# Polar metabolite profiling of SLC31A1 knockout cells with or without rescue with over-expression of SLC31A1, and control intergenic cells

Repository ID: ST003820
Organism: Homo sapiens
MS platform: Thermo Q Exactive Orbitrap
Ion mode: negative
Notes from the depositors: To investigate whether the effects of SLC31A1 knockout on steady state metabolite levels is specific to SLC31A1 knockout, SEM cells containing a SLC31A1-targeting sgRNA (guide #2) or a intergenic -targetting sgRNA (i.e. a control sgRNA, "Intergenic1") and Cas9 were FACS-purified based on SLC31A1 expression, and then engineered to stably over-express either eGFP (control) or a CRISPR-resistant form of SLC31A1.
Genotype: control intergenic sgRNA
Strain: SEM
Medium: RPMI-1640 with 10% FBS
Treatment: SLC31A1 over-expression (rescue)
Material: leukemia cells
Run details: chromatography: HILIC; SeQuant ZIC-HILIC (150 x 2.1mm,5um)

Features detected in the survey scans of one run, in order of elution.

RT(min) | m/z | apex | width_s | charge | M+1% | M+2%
9.89 | 337.093 | 4.9e5 | 11 | - | - | -
9.92 | 351.094 | 6.8e5 | 18 | - | - | -
9.95 | 200.056 | 7.7e5 | 18 | - | - | -
9.95 | 186.040 | 7.3e5 | 13 | - | - | -
9.97 | 334.059 | 7.7e5 | 10 | - | - | -
10.00 | 137.040 | 4.4e6 | 11 | - | - | -
10.00 | 335.043 | 2.0e6 | 18 | 1 | 11 | -
10.00 | 250.057 | 1.9e6 | 16 | 1 | 10 | -
10.00 | 686.121 | 1.7e6 | 11 | 1 | 28 | 12
10.00 | 277.056 | 1.7e6 | 33 | - | - | -
10.00 | 300.049 | 7.2e5 | 11 | 1 | 4 | 19
10.00 | 334.046 | 5.6e5 | 15 | - | - | -
10.03 | 506.058 | 4.6e6 | 13 | 1 | 15 | -
10.03 | 362.053 | 1.0e6 | 8 | 1 | 16 | -
10.03 | 481.039 | 9.1e5 | 16 | 2 | 33 | -
10.05 | 503.085 | 7.3e5 | 10 | - | - | -
10.07 | 505.050 | 4.6e6 | 13 | - | - | -
10.08 | 75.009 | 3.2e6 | 13 | - | - | -
10.08 | 525.037 | 1.2e6 | 13 | - | - | -
10.08 | 398.019 | 9.0e5 | 14 | 1 | 17 | -
10.08 | 307.065 | 8.9e5 | 14 | - | - | -
10.08 | 251.023 | 6.9e5 | 10 | - | - | -
10.08 | 306.056 | 6.3e5 | 15 | - | - | -
10.08 | 272.041 | 5.8e5 | 19 | - | - | -
10.11 | 363.033 | 2.2e6 | 10 | 1 | 13 | 5
10.11 | 566.979 | 1.4e6 | 10 | 1 | 21 | 6
10.11 | 98.025 | 9.2e5 | 82 | - | - | -
10.11 | 371.064 | 6.2e5 | 30 | - | - | -
10.13 | 270.931 | 2.6e6 | 10 | - | - | -
10.13 | 675.069 | 1.0e6 | 9 | 1 | 28 | 15
10.13 | 364.069 | 6.3e5 | 25 | - | - | -
10.13 | 221.030 | 3.8e6 | 10 | 1 | 6 | -
10.13 | 343.020 | 1.8e6 | 7 | 1 | 8 | 6
10.13 | 192.988 | 5.0e5 | 10 | - | - | -
10.18 | 337.106 | 4.9e5 | 11 | - | - | -
10.21 | 194.906 | 2.2e6 | 29 | - | - | -
10.24 | 278.947 | 4.4e6 | 19 | - | - | -
10.24 | 272.883 | 5.5e5 | 15 | - | - | -
10.27 | 328.981 | 5.1e5 | 10 | - | - | -
10.29 | 279.947 | 9.0e5 | 18 | - | - | -
